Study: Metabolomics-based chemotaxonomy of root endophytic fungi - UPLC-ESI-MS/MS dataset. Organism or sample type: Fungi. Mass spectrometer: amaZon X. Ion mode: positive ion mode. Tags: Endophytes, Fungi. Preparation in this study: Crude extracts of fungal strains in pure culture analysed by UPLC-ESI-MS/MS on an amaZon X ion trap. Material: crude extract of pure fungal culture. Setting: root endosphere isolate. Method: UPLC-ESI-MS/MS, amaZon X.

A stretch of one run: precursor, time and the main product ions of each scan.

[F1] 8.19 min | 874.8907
strong (>30%): 857.468 856.457 846.463 802.456 775.400 477.208 362.173
medium (5-30%): 847.463 757.402 659.277

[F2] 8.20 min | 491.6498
strong (>30%): 476.251 475.274 474.284 473.340 434.280 264.090
medium (5-30%): 458.315 433.305 432.271 193.038

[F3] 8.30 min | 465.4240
strong (>30%): 202.008
medium (5-30%): 203.039 156.068
weak (<5%): 264.091 144.160 128.115

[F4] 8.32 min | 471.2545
strong (>30%): 301.278 300.253
medium (5-30%): 454.292 453.301 302.186 299.182 271.131 270.098 202.247 171.015

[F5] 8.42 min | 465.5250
strong (>30%): 448.960 291.041 202.055
medium (5-30%): 448.187 336.984 319.053 203.041 156.088
weak (<5%): 334.291

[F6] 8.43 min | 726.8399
strong (>30%): 474.195 400.126 353.186
medium (5-30%): 475.198 456.185 454.141 401.187 354.146 335.151 202.002

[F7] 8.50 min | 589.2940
strong (>30%): 571.995 571.011
medium (5-30%): 560.990 556.977 531.008 530.013 529.031 511.035 288.012 287.014

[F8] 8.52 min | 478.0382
strong (>30%): 202.050
medium (5-30%): 460.222 339.188 310.063 282.114 259.233 203.064 189.997 160.021 148.060

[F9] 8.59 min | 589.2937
strong (>30%): 570.992
medium (5-30%): 572.999 571.968 561.027 556.969 530.051 529.000 511.034 288.055 287.021

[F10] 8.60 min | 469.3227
strong (>30%): 299.252 270.110
medium (5-30%): 300.225 271.123 171.074
weak (<5%): 452.243 451.212

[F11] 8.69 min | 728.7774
strong (>30%): 476.228 454.122 442.136 400.127
medium (5-30%): 477.212 456.159 455.121 443.112 401.130 202.066

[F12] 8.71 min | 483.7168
strong (>30%): 313.245
medium (5-30%): 315.267 314.272 285.116 284.128 171.070
weak (<5%): 467.361 466.271 465.347 283.773

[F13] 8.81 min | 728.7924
strong (>30%): 476.261 454.116 442.166 400.133
medium (5-30%): 477.238 455.125 443.209 401.149 259.141 202.066

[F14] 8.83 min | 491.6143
strong (>30%): 228.055
medium (5-30%): 229.018 154.081
weak (<5%): 264.107 182.091 181.063

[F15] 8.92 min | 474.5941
strong (>30%): 353.164 202.032
medium (5-30%): 457.125 354.171 273.192 255.135 204.081 203.001 160.022 148.044

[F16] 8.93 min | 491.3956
strong (>30%): 228.040
medium (5-30%): 229.044 182.070 181.072 154.113
weak (<5%): 264.082

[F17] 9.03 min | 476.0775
strong (>30%): 202.018
medium (5-30%): 458.222 275.218 270.097 257.223 203.006
weak (<5%): 434.289 282.122 276.166 160.017

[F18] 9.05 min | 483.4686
strong (>30%): 313.245
medium (5-30%): 314.279 284.117 171.077
weak (<5%): 466.362 285.056 214.187

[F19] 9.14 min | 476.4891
strong (>30%): 202.029
medium (5-30%): 458.183 275.198 257.175 203.059 148.044
weak (<5%): 460.155 270.097 258.213 160.037

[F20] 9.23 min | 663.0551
strong (>30%): 645.029 644.056 588.029 587.042 585.051
medium (5-30%): 646.074 613.025 589.032 586.027 511.075

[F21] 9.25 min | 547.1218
strong (>30%): 515.012 230.985
medium (5-30%): 529.005 528.097 516.000 498.038 496.983 488.045 487.023 232.037

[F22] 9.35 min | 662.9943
strong (>30%): 645.057 644.061 607.268 588.049 587.067
medium (5-30%): 646.045 643.157 613.001 585.052 375.203

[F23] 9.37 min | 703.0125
strong (>30%): 636.108 635.115 509.194 453.159 441.167
medium (5-30%): 510.188 442.202 385.081 373.108 198.133

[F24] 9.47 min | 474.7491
strong (>30%): 353.150 202.064
medium (5-30%): 456.202 354.168 273.198 268.124 255.216 204.051 203.068 148.072

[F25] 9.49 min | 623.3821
strong (>30%): 605.108 575.191 569.209 551.164 495.178 424.144 423.148 369.114
medium (5-30%): 552.183 477.189

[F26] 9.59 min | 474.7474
strong (>30%): 353.154 202.026
medium (5-30%): 458.234 354.173 335.143 257.239 255.185 204.018 203.070 148.004

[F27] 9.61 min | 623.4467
strong (>30%): 621.359 606.964 606.145 605.007 431.039 412.884 364.056 310.021 273.087 202.080

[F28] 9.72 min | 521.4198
strong (>30%): 453.161 397.134 385.118 198.120
medium (5-30%): 454.154 398.127 386.095 384.167 383.123 254.079

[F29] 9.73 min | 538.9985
strong (>30%): 522.199 521.227
medium (5-30%): 454.207 453.195

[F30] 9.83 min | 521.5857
strong (>30%): 453.194 397.118 385.130 254.073 198.129
medium (5-30%): 488.209 454.182 386.107 384.146 383.111

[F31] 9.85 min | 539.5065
strong (>30%): 522.214 521.230
medium (5-30%): 523.211 454.204 453.235
weak (<5%): 470.203

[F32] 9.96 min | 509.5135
strong (>30%): 453.172 441.177 385.101
medium (5-30%): 454.182 442.186 397.162 386.120 373.106 266.167 198.115

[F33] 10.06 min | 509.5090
strong (>30%): 453.179 441.176
medium (5-30%): 454.165 442.145 397.127 386.127 385.104 373.147 266.206 198.139

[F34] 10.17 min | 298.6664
strong (>30%): 279.126 278.066
medium (5-30%): 296.896 285.097 281.171 280.030 277.149 272.173 186.951 180.060

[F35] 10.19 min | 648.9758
strong (>30%): 647.189 632.074 631.276 630.281 629.190 617.203 588.123 587.143 570.014 567.309

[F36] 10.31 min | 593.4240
strong (>30%): 577.233 576.298 575.266 574.294 547.097 537.155 525.205 523.058 507.152 469.086

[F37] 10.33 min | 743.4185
strong (>30%): 491.306
medium (5-30%): 726.327 725.364 492.265 474.290
weak (<5%): 727.290 573.324 493.342 475.291 473.240

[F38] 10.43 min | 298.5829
strong (>30%): 281.772 269.178 143.084
weak (<5%): 163.135

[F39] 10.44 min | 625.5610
strong (>30%): 594.173 593.218
medium (5-30%): 595.164 575.214 525.158 507.179 469.142
weak (<5%): 537.213 526.128 439.191

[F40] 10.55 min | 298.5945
strong (>30%): 279.254 279.039 261.178 228.844 218.991 216.022 212.053
medium (5-30%): 268.303 241.085 157.052

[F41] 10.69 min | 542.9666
strong (>30%): 525.047 511.998 510.976 421.062 272.022
medium (5-30%): 524.242 523.185 498.087 475.018 273.062

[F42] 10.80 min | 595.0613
strong (>30%): 564.211 563.219
medium (5-30%): 576.067 575.234 525.148 509.204 469.183 451.142 448.108 331.126

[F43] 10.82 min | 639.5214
strong (>30%): 607.204 576.213 575.238
medium (5-30%): 608.239 606.233 569.159 551.224 508.196 507.164 439.199

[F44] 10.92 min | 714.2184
strong (>30%): 454.146 400.167
medium (5-30%): 455.151 401.146 202.048
weak (<5%): 711.404 709.395 697.309 460.250 402.105

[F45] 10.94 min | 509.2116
strong (>30%): 453.162 441.167 385.111 377.315
medium (5-30%): 454.205 442.151 439.151 397.098 373.161 198.118

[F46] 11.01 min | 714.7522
strong (>30%): 454.151 400.159
medium (5-30%): 455.110 401.187 202.043
weak (<5%): 705.083 701.834 463.279 402.236 312.053

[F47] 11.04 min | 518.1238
strong (>30%): 500.269 499.272 413.087 406.072 362.061
medium (5-30%): 498.275 476.041 406.959 364.980 280.085

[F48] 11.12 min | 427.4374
strong (>30%): 409.268 366.191 303.169 285.135
medium (5-30%): 410.280 381.226 367.259 339.200 311.261 267.144

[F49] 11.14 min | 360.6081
strong (>30%): 341.319 268.321
medium (5-30%): 357.755 335.825 329.959 300.015 269.293
weak (<5%): 347.055 329.113 319.084

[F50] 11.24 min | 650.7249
strong (>30%): 594.283 593.292 214.112
medium (5-30%): 595.284 215.122
weak (<5%): 592.802 271.175

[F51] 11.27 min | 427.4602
strong (>30%): 411.284 409.246 408.242 381.227 309.286
medium (5-30%): 410.330 387.357 364.282 324.374 261.158

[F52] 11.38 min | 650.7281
strong (>30%): 594.301 593.334 523.186 214.118
medium (5-30%): 608.162 567.163 565.174 564.224 525.172 524.194

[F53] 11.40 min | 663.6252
strong (>30%): 608.291 607.283 551.274
medium (5-30%): 552.271 544.332 543.320 495.257 482.220 481.223
weak (<5%): 645.186

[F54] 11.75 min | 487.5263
strong (>30%): 470.386 464.272 448.040 443.393 440.013 429.053 427.215 401.084 305.041 287.147

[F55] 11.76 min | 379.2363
strong (>30%): 309.241 295.223 253.183 195.102 145.135
medium (5-30%): 293.190 239.159 199.140 185.127 171.111

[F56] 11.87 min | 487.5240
strong (>30%): 471.249 470.295 469.246 468.150 464.750 447.982 441.113 427.360 426.353 305.108

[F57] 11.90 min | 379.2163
strong (>30%): 309.166 295.201 293.185 253.199 251.143 199.091 195.090
medium (5-30%): 255.225 171.088 159.130

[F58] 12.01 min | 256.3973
strong (>30%): 237.210 102.138
medium (5-30%): 239.276 238.909 238.031 233.823 219.222 167.178 139.084 123.054

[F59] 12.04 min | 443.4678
strong (>30%): 427.274 425.199 424.277 407.213 369.023 311.123 310.051 261.138
medium (5-30%): 315.234 188.042

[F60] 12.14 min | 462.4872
strong (>30%): 202.027
medium (5-30%): 406.207 354.178 338.121 326.030 270.063 258.090 244.037 216.053 203.009

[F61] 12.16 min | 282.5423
strong (>30%): 265.227 247.223
medium (5-30%): 266.230 248.214 177.171 163.170 149.153 137.159 135.165 123.100

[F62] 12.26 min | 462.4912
strong (>30%): 202.040
medium (5-30%): 406.115 394.160 380.168 352.152 340.170 326.149 270.137 203.006 190.040

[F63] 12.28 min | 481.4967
strong (>30%): 355.184
medium (5-30%): 465.181 463.208 462.209 409.161 407.215 356.174
weak (<5%): 464.272 453.216 357.166

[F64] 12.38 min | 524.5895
strong (>30%): 505.185 479.327 469.174 360.697 360.161 359.201 327.131 313.267
medium (5-30%): 480.313 331.178

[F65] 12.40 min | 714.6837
strong (>30%): 697.285 696.265 334.140
medium (5-30%): 696.740 695.955 695.357 641.430 640.376 433.202 335.134

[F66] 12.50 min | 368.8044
strong (>30%): 324.314
medium (5-30%): 352.335 345.306 343.894 325.303 322.178 312.162 270.834 259.053 157.084

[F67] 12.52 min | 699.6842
strong (>30%): 697.529 682.586
medium (5-30%): 683.588 664.549 602.391 601.425 479.375 437.330 433.281 375.150

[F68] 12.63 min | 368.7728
strong (>30%): 350.311 324.316
medium (5-30%): 365.340 361.209 346.148 327.084 325.003 290.209 228.216 228.053

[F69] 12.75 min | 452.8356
strong (>30%): 312.355
medium (5-30%): 435.271 353.058 313.383 310.388
weak (<5%): 436.277 434.393 311.321 244.300 172.204

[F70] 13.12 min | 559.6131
strong (>30%): 552.237 543.381 542.280 541.294 540.263 515.288 513.174 501.238 339.122 164.086

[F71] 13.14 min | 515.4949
strong (>30%): 497.194 496.108 478.962 455.257 435.210 395.156 284.236 283.269 257.287 256.323

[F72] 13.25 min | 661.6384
strong (>30%): 659.481 607.278 551.271 549.265 489.316 381.336 380.305
medium (5-30%): 644.381 643.423 642.405

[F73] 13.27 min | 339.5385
strong (>30%): 321.238 297.125 267.098 239.035 198.913 188.952 184.969 170.975
medium (5-30%): 241.116 235.023

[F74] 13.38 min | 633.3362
strong (>30%): 602.159 601.231
medium (5-30%): 631.422 603.174 499.202
weak (<5%): 500.211 349.283

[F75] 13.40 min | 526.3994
strong (>30%): 465.310 327.158 283.247 270.246
medium (5-30%): 509.229 508.525 508.196 507.348 466.357 284.232

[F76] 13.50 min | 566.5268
strong (>30%): 388.195 387.241 341.298
medium (5-30%): 551.417 509.179 388.683 387.726 342.314
weak (<5%): 507.212 415.164

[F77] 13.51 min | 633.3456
strong (>30%): 631.403 601.180 349.226
medium (5-30%): 617.308 615.425 615.004 602.264 597.007 587.028 573.371

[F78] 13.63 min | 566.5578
strong (>30%): 551.350 549.430 548.249 547.301
medium (5-30%): 564.529 521.216 473.164 471.101 396.976 283.326

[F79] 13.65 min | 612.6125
strong (>30%): 597.311 596.381 595.300 593.350 555.266 415.222 355.029 333.137 283.312 255.304

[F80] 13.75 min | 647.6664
strong (>30%): 591.323 442.255 441.272 385.208
medium (5-30%): 645.395 592.318 535.217 347.178 329.136 291.085

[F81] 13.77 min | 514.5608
strong (>30%): 506.523 496.225 455.185 395.338 343.163 327.170 315.166 313.210 283.229 233.128

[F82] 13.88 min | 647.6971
strong (>30%): 591.312 441.270 385.202
medium (5-30%): 592.319 442.293 386.177 347.120 329.198 291.087 235.107

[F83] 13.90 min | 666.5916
strong (>30%): 309.274 283.256
medium (5-30%): 664.574 649.559 609.294 531.242 311.279 310.268 284.238 281.207

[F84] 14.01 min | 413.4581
strong (>30%): 301.098
medium (5-30%): 302.079 189.031 170.984
weak (<5%): 303.125

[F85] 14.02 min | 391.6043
strong (>30%): 279.041 149.005
medium (5-30%): 260.821 167.051 149.995
weak (<5%): 279.979 260.071 169.175

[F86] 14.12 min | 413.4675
strong (>30%): 301.112
medium (5-30%): 411.305 396.287 395.284 394.348 393.245 302.104 269.078 188.988 170.947

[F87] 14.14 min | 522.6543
strong (>30%): 503.366 298.328 270.280
medium (5-30%): 504.396 482.042 299.353 296.333 279.241 261.170 243.215

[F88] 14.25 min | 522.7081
strong (>30%): 503.338 298.370 270.332
medium (5-30%): 505.358 504.407 504.119 385.168 285.106 279.193 261.225

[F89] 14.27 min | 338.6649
strong (>30%): 321.271 303.323
medium (5-30%): 322.297 304.267 219.178 207.205 191.132 163.136 149.140 121.108

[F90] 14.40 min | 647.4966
strong (>30%): 645.343 591.309 527.321 441.274
medium (5-30%): 592.348 567.290 528.354 442.261 385.172 347.203

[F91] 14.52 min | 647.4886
strong (>30%): 645.405 527.348
medium (5-30%): 591.277 567.284 529.312 528.310 441.268 385.196
weak (<5%): 592.322 442.231

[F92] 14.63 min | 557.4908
strong (>30%): 555.388 541.442 539.384 538.548 431.102 371.184
medium (5-30%): 539.057 432.148 372.152 217.140

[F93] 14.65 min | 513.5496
strong (>30%): 511.375 495.250 327.143
medium (5-30%): 509.319 496.301 343.264 328.154 283.293 256.115 233.078

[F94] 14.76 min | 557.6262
strong (>30%): 541.268 539.332 513.282 371.144
medium (5-30%): 540.213 538.994 538.406 511.235 431.225 372.178

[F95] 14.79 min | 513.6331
strong (>30%): 497.251 495.211 327.165 283.235 256.260
medium (5-30%): 496.137 472.218 471.286 328.163 233.157

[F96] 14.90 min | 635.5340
strong (>30%): 633.348 621.328 620.336 579.297 578.312 243.115
medium (5-30%): 617.312 580.300 563.222 523.254

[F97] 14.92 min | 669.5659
strong (>30%): 667.512 557.319 445.224
medium (5-30%): 652.277 651.375 612.241 558.305 478.802 446.259 315.127

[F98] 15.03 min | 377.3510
strong (>30%): 293.176 251.168
medium (5-30%): 307.185 297.210 294.163 283.218 253.172 252.180 227.175 183.115

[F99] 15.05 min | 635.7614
strong (>30%): 622.357 621.372 620.342 617.302 579.298 578.243 284.295 283.228 255.240 243.158

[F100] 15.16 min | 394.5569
strong (>30%): 323.232 134.142
medium (5-30%): 324.217 322.210 282.195 135.128
weak (<5%): 377.288 308.267 252.197

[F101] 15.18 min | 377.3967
strong (>30%): 293.172 251.166
medium (5-30%): 307.203 297.253 294.151 283.257 253.179 237.152 185.157 183.132

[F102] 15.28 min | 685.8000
strong (>30%): 683.358 665.991 639.866 567.186 535.961 515.221 456.241 405.117
medium (5-30%): 669.491 315.182

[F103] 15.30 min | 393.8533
strong (>30%): 269.152 268.151
medium (5-30%): 375.314 335.239 309.198 270.217 267.163 251.166 211.173 199.082

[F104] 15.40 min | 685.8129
strong (>30%): 683.378 615.490 513.491 467.303 460.522 428.993 394.209 284.990
medium (5-30%): 404.051 342.927

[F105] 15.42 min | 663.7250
strong (>30%): 608.301 607.304 551.277
medium (5-30%): 553.236 552.266 496.187 495.227
weak (<5%): 609.235

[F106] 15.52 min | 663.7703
strong (>30%): 608.264 607.326 551.276
medium (5-30%): 609.258 552.278 496.212 495.223
weak (<5%): 553.288

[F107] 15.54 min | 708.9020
strong (>30%): 664.333 663.386
medium (5-30%): 665.344 608.344 607.320
weak (<5%): 663.845

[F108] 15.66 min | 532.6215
strong (>30%): 516.501 515.317 514.447
medium (5-30%): 505.428 487.256 475.253 350.209 349.075 280.258 252.128

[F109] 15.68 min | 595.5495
strong (>30%): 593.463 579.298 576.328 528.735 509.183 367.286 295.168
medium (5-30%): 577.372 547.406 312.284

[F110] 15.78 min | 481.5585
strong (>30%): 355.201
medium (5-30%): 356.190 325.177
weak (<5%): 453.212 357.184 326.222

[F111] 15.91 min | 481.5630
strong (>30%): 465.216 355.205 283.170
medium (5-30%): 464.856 448.379 435.382 356.179 325.202 284.107 239.085

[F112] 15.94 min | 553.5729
strong (>30%): 537.309 327.122 313.106 311.336 298.359
medium (5-30%): 535.211 507.193 493.181 371.132 299.356

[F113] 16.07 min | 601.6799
strong (>30%): 585.405 584.293 415.183 349.169
medium (5-30%): 583.357 583.136 557.383 416.276 327.237 281.254

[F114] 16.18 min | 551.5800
strong (>30%): 549.452 507.267 465.138 299.313 298.302
medium (5-30%): 535.312 532.305 508.241 423.277 381.303

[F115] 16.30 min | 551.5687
strong (>30%): 298.338
medium (5-30%): 549.460 532.452 507.237 497.175 465.188 371.226 299.332 287.109 199.172

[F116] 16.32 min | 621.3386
strong (>30%): 619.385
medium (5-30%): 621.330 603.307
weak (<5%): 605.167 604.299 603.058 601.374 465.334 401.243 323.018

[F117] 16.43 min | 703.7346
strong (>30%): 569.299 419.153
medium (5-30%): 701.304 686.398 571.346 570.387 504.251 503.079 420.168 262.974

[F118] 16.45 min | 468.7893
strong (>30%): 451.244 433.276 427.755 427.255 426.226 392.226 339.168 337.148 299.293 283.150
